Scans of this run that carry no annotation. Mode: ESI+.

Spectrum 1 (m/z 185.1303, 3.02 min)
<Mz>165.0766 166.0743 167.0853 169.1015 176.0546 177.0691 178.0795 179.0865 180.0869 181.0668 181.1022 182.0709 182.0974</Mz>
<abundance>16 17 30 38 15 17 61 95 15 100 14 95 19</abundance>

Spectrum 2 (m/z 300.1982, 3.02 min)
<Mz>173.1499 184.0965 184.1680 189.0882 193.1365 196.1692 202.1072 206.1543 216.1190 217.1213 217.8934 225.0943 227.1016 228.1239 230.0381 230.9431 239.0927 242.0774 242.1709 243.1971 245.7959 253.2236 257.1245 257.2534 273.0633 275.2530 281.0456 284.1940</Mz>
<abundance>10 11 8 11 11 8 100 15 51 7 6 12 13 14 19 11 36 16 6 12 7 11 10 13 9 12 12 9</abundance>

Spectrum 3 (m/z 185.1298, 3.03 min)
<Mz>165.0859 165.1082 167.0872 169.0981 170.0839 171.0817 178.0760 179.0528 179.0880 180.0896 180.1354 181.0633 181.1074 182.0718 183.0773</Mz>
<abundance>14 15 29 74 14 14 59 14 100 18 5 48 7 98 24</abundance>

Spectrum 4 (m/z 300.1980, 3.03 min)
<Mz>179.0823 185.1706 193.1423 196.0879 202.1065 202.9673 203.1155 212.8883 213.0858 216.1222 225.0923 228.1223 229.0203 232.9695 239.0867 239.1190 241.0887 242.1325 243.1551 244.9455 255.0761 255.1594 256.2162 257.1146 266.2278 274.0670 284.1770 298.2324</Mz>
<abundance>9 6 14 11 72 8 21 10 7 100 12 17 8 9 26 16 8 13 13 7 17 7 10 36 10 7 7 15</abundance>

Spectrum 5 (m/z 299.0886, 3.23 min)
<Mz>180.0970 183.0932 187.0090 194.0116 195.0031 196.0037 202.1156 202.8693 206.1138 207.0744 220.0011 225.0796 237.0906 240.0909 257.2430 263.9132 279.0430 286.0564 297.1262</Mz>
<abundance>14 15 11 100 6 12 16 9 10 18 14 6 11 13 9 11 8 15 10</abundance>

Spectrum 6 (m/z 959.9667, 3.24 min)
<Mz>245.0397 264.0486 283.0998 327.0841 411.5056 470.8913 498.4970 624.9319 653.1978 657.9675 660.6465 664.7646 675.8439 700.9558 708.7245 708.9904 714.9547 724.2501 738.9185 763.0467 799.9612 802.7582 829.9551 862.9615 902.0055 902.9125 940.9834 957.9843</Mz>
<abundance>18 10 16 10 12 12 13 14 11 9 11 11 13 9 14 9 13 12 11 13 9 16 13 11 11 10 9 100</abundance>

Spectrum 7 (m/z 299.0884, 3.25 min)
<Mz>177.0691 194.0093 194.1003 195.0144 195.0987 198.0894 202.1064 203.1088 203.8670 214.9198 215.0843 220.1729 222.9128 225.0905 230.8677 233.0624 236.1233 238.0866 239.1048 243.0497 245.0972 247.9807 256.1603 257.2458 265.2574 269.9167 273.0946 275.0966</Mz>
<abundance>5 100 6 13 7 4 5 6 2 6 5 7 2 13 4 4 4 2 5 7 3 3 5 6 5 3 8 7</abundance>

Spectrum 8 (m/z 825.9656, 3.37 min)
<Mz>307.1598 310.0088 346.1227 363.1532 427.2410 433.9761 445.9410 469.8329 483.9583 486.7399 502.2146 526.5272 550.5593 568.8550 569.9447 581.1021 586.9792 594.9167 600.0478 638.0170 644.1952 644.8668 653.0387 659.2329 673.9589 689.9954 822.0239 825.9677</Mz>
<abundance>4 3 4 3 4 3 3 5 3 4 4 3 5 3 5 3 4 3 3 3 4 5 4 3 3 5 4 100</abundance>

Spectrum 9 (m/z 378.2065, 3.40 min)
<Mz>189.0904 190.0731 202.0794 205.1006 213.0649 215.0835 216.0858 217.0696 217.1017 218.0804 218.1022 225.0861 233.0954 234.1005 237.0905 239.9521 240.0716 243.0797 244.0856 249.0961 250.9422 261.0936 263.1261 270.1391 271.1695 302.9466 335.1713 348.9789</Mz>
<abundance>5 5 6 5 6 100 13 6 41 4 10 9 5 4 6 10 4 20 5 5 9 32 8 5 4 6 4 3</abundance>

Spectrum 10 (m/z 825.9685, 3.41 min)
<Mz>226.0651 398.2162 432.1446 450.9893 462.9618 474.6609 474.8737 482.9351 484.9982 501.1466 534.9929 541.9081 552.4256 586.7949 626.8314 633.5598 644.6082 650.3094 651.2720 654.9333 664.3360 667.6836 677.9842 693.9891 721.6600 822.0099 823.0176 825.9706</Mz>
<abundance>5 6 4 5 6 4 3 3 4 5 6 3 6 4 4 7 4 5 4 6 6 4 3 6 4 6 4 100</abundance>

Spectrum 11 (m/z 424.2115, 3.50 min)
<Mz>165.0257 179.0877 192.1030 197.0952 208.0909 211.0580 211.1119 212.0786 216.0997 221.0189 224.0874 225.0906 229.0751 237.0921 239.0683 239.1046 240.0820 249.0918 253.0825 257.0990 282.1458 326.1234 331.1322 343.1377 344.1373 363.0547 390.1464 406.2002</Mz>
<abundance>9 18 13 9 9 11 12 9 12 9 10 22 11 21 16 15 10 9 32 10 9 10 14 100 11 9 11 16</abundance>

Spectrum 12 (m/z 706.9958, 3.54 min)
<Mz>253.1519 310.7445 358.9628 389.4731 393.9529 402.9267 424.4696 451.4931 452.0002 455.2012 480.4807 489.4807 496.8817 498.4867 499.0010 507.4933 508.0185 508.1306 555.9832 556.4832 564.9916 565.1151 565.4857 565.9814 566.4748 657.9597 661.7045 703.4068</Mz>
<abundance>9 10 9 9 10 10 15 19 10 11 39 18 9 29 18 56 11 11 89 10 100 13 18 43 11 12 9 12</abundance>

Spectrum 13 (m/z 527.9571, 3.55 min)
<Mz>170.1008 189.9636 207.9742 215.0572 225.9412 225.9836 226.9881 227.0640 243.9507 243.9943 244.9972 245.9408 254.0658 261.0995 261.9622 262.0039 263.0791 267.9866 279.9748 297.9862 326.9253 340.9708 358.9840 359.9975 360.9765 376.9916 377.9940 423.1735</Mz>
<abundance>3 24 20 3 4 42 5 5 8 100 7 3 3 4 10 8 5 3 16 4 3 13 22 10 4 49 9 4</abundance>

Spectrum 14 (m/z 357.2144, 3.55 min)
<Mz>177.1001 184.1293 202.1072 203.1047 205.1133 211.0764 214.1803 216.1219 217.1264 218.1278 219.1028 225.0890 228.0938 228.1267 242.1539 243.0954 244.1102 245.1480 250.1491 252.0668 263.1626 298.0587 309.0388 313.2099 324.2191 339.1751 341.2462 343.2380</Mz>
<abundance>5 6 50 5 5 5 4 100 5 4 6 31 3 5 6 4 4 13 4 3 6 3 5 4 12 4 8 5</abundance>

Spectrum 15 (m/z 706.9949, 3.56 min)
<Mz>289.0589 368.9561 400.0157 417.4860 424.4748 429.6921 433.4826 433.9951 442.4615 451.4927 452.0044 479.3692 480.9908 489.4865 498.4925 499.9869 508.4998 509.5010 528.6454 555.9886 556.5044 556.9868 564.9860 565.5059 566.9958 573.1070 573.9981 574.8541</Mz>
<abundance>14 14 16 16 19 14 14 19 14 30 13 18 15 24 56 18 21 14 15 100 27 17 26 24 23 14 37 14</abundance>

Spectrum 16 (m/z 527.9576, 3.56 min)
<Mz>189.9637 201.0553 209.0562 225.9825 226.0972 227.9379 243.9503 243.9955 244.0498 245.9947 259.9478 261.9580 263.9622 271.0769 272.0435 279.9699 281.0158 302.0600 325.9664 340.9725 344.1929 354.1073 358.9806 375.1915 376.9898 378.0005 471.8410 508.2842</Mz>
<abundance>17 7 9 37 9 9 10 100 9 7 10 14 13 11 7 22 11 7 8 26 7 7 8 8 31 12 7 9</abundance>

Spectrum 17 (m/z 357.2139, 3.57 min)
<Mz>179.0966 188.1434 202.1064 216.1225 217.1311 218.1344 218.1635 225.0872 226.1024 229.1472 242.1394 243.1308 245.0673 245.1414 250.1639 260.9211 284.1833 294.1506 295.0909 296.2251 303.1140 324.2184 325.2350 333.6856 341.1665 341.3059 350.2207 354.1353</Mz>
<abundance>5 5 100 99 20 6 5 6 6 5 12 6 7 4 7 7 4 5 4 4 9 13 6 4 5 6 6 5</abundance>

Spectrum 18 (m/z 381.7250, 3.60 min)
<Mz>173.0969 183.1498 184.1538 196.0894 199.9550 205.0860 208.9854 217.1056 233.0965 244.0820 247.0468 251.0035 260.2484 270.2172 306.1526 309.1870 314.9833 319.1338 324.1887 331.1868 353.1304 359.1816 365.1410 366.1483 375.2042 380.1701</Mz>
<abundance>31 100 25 19 20 22 16 17 29 21 25 21 16 17 24 19 20 20 20 18 18 55 15 19 20 14</abundance>

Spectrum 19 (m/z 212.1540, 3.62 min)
<Mz>170.1079 176.0588 177.0858 179.0654 179.0885 181.0607 183.0748 193.1187 195.0772 195.1789 197.0933 198.1173 208.0831 209.0908 210.0650</Mz>
<abundance>29 30 19 36 25 42 63 39 22 35 100 44 21 32 40</abundance>

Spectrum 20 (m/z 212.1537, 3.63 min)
<Mz>169.1011 171.0748 177.0664 178.1478 179.0858 181.0627 181.1022 182.0741 183.0389 183.0730 193.0170 193.0839 196.1292 197.0944 200.1063 205.0871 207.0777 210.0628 210.1133</Mz>
<abundance>36 14 10 6 24 14 14 54 11 16 17 19 16 100 21 7 17 27 9</abundance>

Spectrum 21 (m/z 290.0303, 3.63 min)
<Mz>165.9816 166.9850 167.9748 183.9878 184.9971 185.9830 193.1332 197.0960 208.1345 208.8562 209.0939 209.1191 215.0884 218.0952 224.1069 225.0914 234.0971 250.0551 254.1991 263.1363</Mz>
<abundance>16 7 13 100 13 16 7 18 5 4 10 8 8 6 4 44 6 8 8 8</abundance>

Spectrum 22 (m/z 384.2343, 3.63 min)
<Mz>178.1183 181.0977 183.1537 185.1512 203.1129 205.1301 213.1192 215.9865 219.0953 219.1352 237.0927 239.0976 241.1084 244.9684 249.0977 250.0561 264.1646 269.1146 281.0524 285.1929 302.0403 303.1284 309.1915 317.0666 318.0281 341.1226 347.1841 367.2303</Mz>
<abundance>20 4 63 8 9 100 6 6 7 4 15 6 6 6 8 5 6 28 9 7 6 7 5 6 7 5 6 8</abundance>

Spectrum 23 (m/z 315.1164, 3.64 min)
<Mz>183.1539 211.0686 211.1082 214.0639 214.0981 218.1517 221.0548 222.9825 224.0463 225.0660 225.0907 227.1064 232.0943 241.0860 242.0665 243.0715 243.1007 252.0522 253.0455 263.1504 270.0568 270.1026 271.0633 288.0659 299.0512 300.1609 307.0510 313.2190</Mz>
<abundance>13 13 17 28 9 23 12 13 25 20 19 9 24 10 25 18 12 24 8 14 100 11 29 17 16 17 12 9</abundance>

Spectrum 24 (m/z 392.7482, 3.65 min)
<Mz>194.0740 209.0978 212.1535 213.0856 223.0834 225.0913 227.1083 227.9757 237.0871 239.0959 240.1785 241.0910 253.0829 255.0750 259.1137 265.1534 266.9461 287.1102 313.1207 314.1250 324.1930 325.1961 329.0794 331.1331 332.1354 339.0076 341.2195 376.1938</Mz>
<abundance>8 13 16 7 7 45 15 11 17 11 8 19 7 8 9 9 7 10 8 9 44 9 7 100 26 7 7 25</abundance>

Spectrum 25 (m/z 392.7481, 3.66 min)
<Mz>177.1071 197.0938 201.0679 205.1376 210.0654 212.1530 225.0930 227.1021 237.0922 238.0981 241.0828 242.1166 243.9977 255.0843 261.1467 265.0824 305.1536 307.1577 309.0746 313.1331 321.2029 324.2003 331.1346 332.1298 339.0169 341.2213 343.2346 376.1887</Mz>
<abundance>8 9 8 8 7 25 30 7 56 9 20 19 9 7 13 9 7 12 7 9 6 23 100 11 7 32 6 36</abundance>

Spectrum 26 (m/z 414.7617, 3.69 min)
<Mz>217.0883 221.9292 230.1221 230.1912 233.0780 237.0893 239.0032 239.1129 247.2091 255.1030 258.0544 261.1551 262.0242 269.9816 303.0091 316.1066 318.0236 325.1366 331.2091 334.0374 343.1306 343.1844 357.1793 364.1725 377.1825 384.2104 393.2060 400.2624</Mz>
<abundance>21 36 29 31 100 30 27 29 25 33 36 35 21 30 29 27 26 27 46 36 75 22 21 29 26 57 33 21</abundance>

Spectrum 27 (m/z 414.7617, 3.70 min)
<Mz>177.1176 186.0526 195.1151 221.1418 233.0766 246.0050 257.1183 261.1327 263.0750 265.0815 291.0844 301.1371 302.1753 303.1443 321.0711 323.8784 337.1832 343.1349 344.1365 353.0767 357.1725 374.6922 375.1913 376.9815 384.2292 385.0589 393.0843 395.2181</Mz>
<abundance>38 37 32 53 51 31 37 72 37 40 36 58 34 32 41 44 31 100 34 32 36 59 32 41 75 44 32 41</abundance>

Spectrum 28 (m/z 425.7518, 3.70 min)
<Mz>177.1124 197.0974 200.0975 211.0729 213.0915 225.0915 226.0983 227.1076 237.0982 262.1259 270.1517 271.1552 277.1049 283.1460 284.1343 300.1535 306.1246 317.1151 319.1313 324.1954 325.1945 327.1148 331.1304 332.1268 343.1324 361.1399 403.2054 424.1953</Mz>
<abundance>15 24 17 31 47 87 60 15 20 15 35 19 19 18 24 24 19 20 19 69 53 46 100 20 27 49 48 14</abundance>

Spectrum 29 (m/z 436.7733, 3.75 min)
<Mz>177.1110 194.1224 197.1035 209.1037 221.1401 227.0512 232.1218 237.0974 239.1592 243.0265 265.0825 268.1029 269.0028 285.0325 303.1077 311.0479 315.1306 321.1338 324.1942 325.1160 332.2162 338.1198 343.1342 351.0919 373.1794 375.1764 376.2989 435.1407</Mz>
<abundance>25 14 14 13 16 14 17 16 15 15 15 15 14 18 15 15 15 15 26 15 19 19 100 17 14 13 13 13</abundance>

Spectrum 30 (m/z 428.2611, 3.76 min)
<Mz>189.1636 198.0634 198.1048 211.0737 212.0789 213.0950 214.0923 216.0934 223.1595 225.0922 226.0923 235.2491 255.0984 270.1433 271.0656 271.1448 294.0576 296.1265 306.1142 323.0784 325.0734 326.1302 329.1097 331.1327 359.0783 366.1188 395.0923 426.1787</Mz>
<abundance>18 19 22 31 30 45 46 16 19 96 100 23 16 33 16 23 17 17 33 17 17 17 22 32 16 16 17 26</abundance>

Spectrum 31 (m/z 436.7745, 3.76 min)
<Mz>177.1081 193.1109 210.0990 213.0879 217.0780 276.1159 282.0372 284.0280 319.1216 329.0594 338.2178 339.2178 343.1381 344.1307 345.1360 347.1119 355.1416 357.1188 359.1703 375.1626 379.1735 388.1942 390.1345 391.1950 393.2275 419.2056 435.2152 435.2507</Mz>
<abundance>18 22 17 41 21 24 30 16 17 19 30 18 100 33 19 18 23 17 21 32 19 17 30 32 31 27 20 18</abundance>

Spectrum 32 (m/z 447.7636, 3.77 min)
<Mz>197.1247 202.1091 208.0037 217.1025 238.1175 240.1148 251.1238 285.0381 291.0355 291.9545 293.0715 303.1069 312.1989 313.0550 318.1242 347.1740 350.1796 352.1808 365.1431 372.1989 389.1876 391.1768 402.1146 403.2014 419.2220 425.2173 426.2976 426.7193</Mz>
<abundance>63 76 75 85 45 98 53 37 53 58 59 37 37 44 53 67 65 42 46 62 64 51 41 40 100 53 60 63</abundance>

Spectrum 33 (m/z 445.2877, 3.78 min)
<Mz>175.0986 197.0922 207.0571 209.1279 209.2033 225.0949 233.0760 235.1869 240.1103 243.1196 247.0794 248.9610 253.1819 257.1555 289.1704 298.0215 298.0571 300.0257 308.9401 333.0762 373.1376 375.1896 403.2015 409.2158 425.2124 426.1985 429.0722 435.2159</Mz>
<abundance>49 49 100 50 53 51 57 57 68 61 78 53 49 59 59 50 92 58 56 72 50 60 60 50 86 58 61 74</abundance>

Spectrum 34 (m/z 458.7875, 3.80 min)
<Mz>209.0941 212.0151 223.1594 225.0869 227.0323 229.0710 237.0891 239.1574 255.1012 256.0934 265.2040 276.9288 278.0490 299.0573 311.1630 318.9813 336.1123 339.1129 344.9579 347.0598 368.1757 391.1898 393.1870 396.9684 397.2390 421.0283 423.2898 457.2457</Mz>
<abundance>37 42 35 32 39 32 100 49 82 31 35 30 36 47 33 30 61 37 35 37 39 70 35 33 35 34 39 58</abundance>

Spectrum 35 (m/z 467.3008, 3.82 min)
<Mz>177.1142 213.1212 222.9906 224.0837 225.1211 235.1169 251.0504 257.9561 259.1707 260.1480 261.1241 282.1432 297.9970 301.0871 310.9501 336.8546 338.9758 347.1776 363.1473 368.1891 368.2217 387.2664 405.1613 412.0576 417.1589 418.2060 447.7279 453.3594</Mz>
<abundance>51 51 77 79 100 50 60 64 54 47 69 85 59 49 71 46 50 76 60 60 64 52 47 84 64 46 69 72</abundance>

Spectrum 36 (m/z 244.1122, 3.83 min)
<Mz>180.0874 181.0712 213.0579 215.1025 217.0105 218.0897 224.1467 225.0891 225.9640 232.9230 241.0970 242.0970 244.1144</Mz>
<abundance>19 13 9 11 9 11 7 12 4 14 6 10 100</abundance>

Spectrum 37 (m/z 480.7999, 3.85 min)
<Mz>177.1173 196.0870 197.0911 241.0744 253.0783 254.0944 254.1215 264.1048 273.1507 283.1757 338.9498 343.1347 344.1421 347.0660 347.3526 353.2108 357.2713 381.2553 391.2045 402.8086 405.1049 406.8771 421.1692 435.2189 452.0799 460.2355 460.3470 479.2423</Mz>
<abundance>20 15 15 16 17 22 16 16 15 19 15 100 15 20 19 15 16 17 15 17 15 18 15 15 16 23 15 18</abundance>

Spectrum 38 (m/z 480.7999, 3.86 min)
<Mz>197.0945 218.0491 219.1262 230.1024 239.1078 240.0731 253.0838 267.0984 272.0948 277.1321 282.1479 299.1161 322.0136 333.9696 343.1295 347.1682 350.2221 355.1260 355.2037 361.1348 362.1497 363.1547 419.2328 424.1122 445.3510 461.1997 461.2444 478.2754</Mz>
<abundance>19 13 22 10 17 13 57 18 12 12 13 14 12 15 100 11 19 13 16 15 11 11 10 10 10 10 17 14</abundance>

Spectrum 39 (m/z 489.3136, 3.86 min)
<Mz>177.1102 178.1146 204.8877 241.1730 249.1158 267.1628 275.2036 279.1273 281.9968 312.2017 318.9706 327.2158 331.1427 343.1306 361.1462 381.0306 410.1708 427.8398 431.0514 435.1047 435.2176 443.2482 444.2437 445.2469 453.0623 466.9241 469.7554 486.3029</Mz>
<abundance>35 38 68 39 65 34 41 38 42 35 37 37 45 88 38 33 42 42 38 91 50 69 100 45 52 37 36 41</abundance>

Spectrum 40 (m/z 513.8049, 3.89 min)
<Mz>175.0502 177.1122 185.1648 219.1622 221.1476 223.2007 243.1228 245.0551 259.1174 306.1483 312.1996 314.1101 329.1682 337.1984 349.1886 409.0347 419.2311 442.4797 507.2719</Mz>
<abundance>47 81 49 53 58 58 71 51 46 48 48 54 47 69 100 53 51 53 78</abundance>

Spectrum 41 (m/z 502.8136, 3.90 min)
<Mz>177.1118 192.1000 206.1195 211.0447 237.0861 245.1328 247.1364 268.1788 275.1343 282.1223 283.1775 289.1678 300.1630 301.9609 306.0055 324.1913 331.9307 341.0704 347.1728 356.9389 382.1895 388.2833 391.1965 402.0489 406.2011 430.8087 481.2832 482.2806</Mz>
<abundance>100 41 43 37 36 37 35 34 58 50 64 38 37 34 45 55 54 40 74 36 36 47 50 39 58 40 43 49</abundance>

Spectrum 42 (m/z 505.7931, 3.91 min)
<Mz>177.1067 221.1519 234.1474 255.1027 261.0141 263.1259 274.1190 291.0700 317.0691 324.2029 354.2120 356.1396 366.1201 375.1926 378.1685 384.2156 391.1642 404.1933 409.2499 424.4803 428.2747 431.1460 432.9899 451.4822 463.2527 479.0213 490.2671</Mz>
<abundance>48 57 47 71 41 43 45 57 43 47 47 44 47 100 59 45 65 57 59 64 45 43 41 89 55 44 55</abundance>

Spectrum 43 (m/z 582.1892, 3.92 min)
<Mz>184.0865 185.0942 185.1569 202.0749 206.1570 213.0918 214.0947 215.0989 270.1055 288.9153 312.1960 313.1986 313.8949 331.2128 340.9830 344.1414 370.0943 371.2092 372.0946 386.4689 391.1667 471.0291 479.0548 486.3546 490.2561 491.2478 511.0528 566.2662</Mz>
<abundance>3 2 2 3 4 86 17 3 4 3 100 17 2 2 3 2 2 3 2 3 2 2 2 2 3 3 3 2</abundance>

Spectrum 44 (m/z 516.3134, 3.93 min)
<Mz>177.1099 213.0930 225.1001 228.0523 241.0770 260.9088 283.0923 289.0428 301.1357 307.0998 312.1950 312.8658 321.0283 326.0347 328.0314 333.1614 337.1999 344.1566 347.0241 355.0061 381.2526 384.1760 400.1475 435.2980 442.4684 513.2780 513.7772 514.2952</Mz>
<abundance>68 77 31 55 39 32 42 37 35 39 37 32 33 40 52 33 58 32 32 31 32 34 33 80 40 91 100 33</abundance>

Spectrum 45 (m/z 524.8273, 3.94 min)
<Mz>177.1101 179.1326 238.0298 238.1741 243.1096 245.0393 269.1141 287.1571 292.9723 296.1189 297.2434 307.2890 308.0092 311.1812 312.1946 313.0623 314.1975 327.2050 386.2201 387.1063 387.4759 395.4786 397.0572 403.0371 418.9767 446.9644 488.1990 489.1227</Mz>
<abundance>30 50 38 30 44 38 31 33 34 34 38 31 30 34 100 45 32 51 32 32 32 46 41 36 39 33 42 31</abundance>

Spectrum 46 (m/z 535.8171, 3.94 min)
<Mz>188.0992 193.0514 199.1239 213.0907 214.1011 221.1335 248.1688 251.0336 284.1556 312.1436 312.1949 313.1974 349.1838 350.6816 463.1174 491.1358 511.4859 513.2645 523.2794 525.2963</Mz>
<abundance>5 4 5 38 4 6 4 4 5 4 100 21 4 6 7 4 4 4 6 6</abundance>

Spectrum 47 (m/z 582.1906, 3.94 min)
<Mz>177.0650 186.1047 197.1005 212.0754 213.0909 214.0963 228.9959 237.1375 244.0635 264.1431 295.0702 312.1947 313.0684 313.1973 314.1942 319.9008 333.1279 351.0194 355.2306 371.9750 383.4724 385.0036 430.2407 457.1790 460.2425 464.2013 517.2245 519.2379</Mz>
<abundance>2 3 3 3 93 13 2 2 2 3 2 100 2 18 3 3 4 2 3 3 4 3 2 3 3 2 2 3</abundance>

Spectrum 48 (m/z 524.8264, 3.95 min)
<Mz>177.1085 183.0804 195.1313 213.0969 226.0895 244.1084 245.0300 247.1652 256.1710 273.1076 287.0552 292.9808 312.1977 313.1974 324.2546 327.1251 331.2239 377.9744 395.4799 405.9372 412.1287 417.1238 437.1609 439.1747 452.0511 455.9890 487.1423 503.3070</Mz>
<abundance>50 41 54 34 45 55 36 35 42 37 67 35 58 100 52 36 45 37 43 39 37 41 39 34 36 35 45 40</abundance>

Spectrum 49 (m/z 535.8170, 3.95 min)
<Mz>188.0975 213.0890 214.0950 221.1327 231.1771 240.0591 269.0544 299.9339 305.0789 312.1982 313.1978 373.0742 377.9818 379.2051 435.1118 435.1880 445.1152 463.1226 465.1206 467.1775</Mz>
<abundance>4 36 4 4 4 3 5 4 7 100 13 4 4 3 3 3 3 15 5 3</abundance>

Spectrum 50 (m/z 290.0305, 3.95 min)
<Mz>165.9818 167.9739 179.0834 181.0630 183.9883 184.9878 185.9792 186.0051 194.1264 197.0957 210.0962 214.0948 217.0959 217.1443 218.0834 225.0904 225.1614 237.0543 237.0808 240.0995 246.0967 248.0676 259.0377 271.0787 272.1264 274.1214 275.0591 288.0805</Mz>
<abundance>30 18 10 10 100 7 8 8 8 16 8 10 8 7 8 86 7 8 7 9 7 9 8 8 8 7 8 7</abundance>

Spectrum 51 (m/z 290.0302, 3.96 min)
<Mz>165.9754 178.0788 181.1030 183.9894 184.9882 185.9903 188.0677 195.0780 197.0964 214.1186 215.0802 217.1461 223.1404 225.0916 226.0936 227.1024 229.0464 231.0963 241.9598 245.0746 251.0261 255.0597 259.0532 259.9700 261.2014 264.0784 273.0684 274.1506</Mz>
<abundance>16 12 9 60 14 22 10 19 34 8 8 8 8 100 26 11 12 8 12 8 8 10 10 25 11 10 11 10</abundance>

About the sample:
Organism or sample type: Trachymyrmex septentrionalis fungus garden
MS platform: maXis
Extract: dichloromethane/methanol
Method: C18 reversed phase, ESI, maXis Q-TOF
Material: fungus garden
Data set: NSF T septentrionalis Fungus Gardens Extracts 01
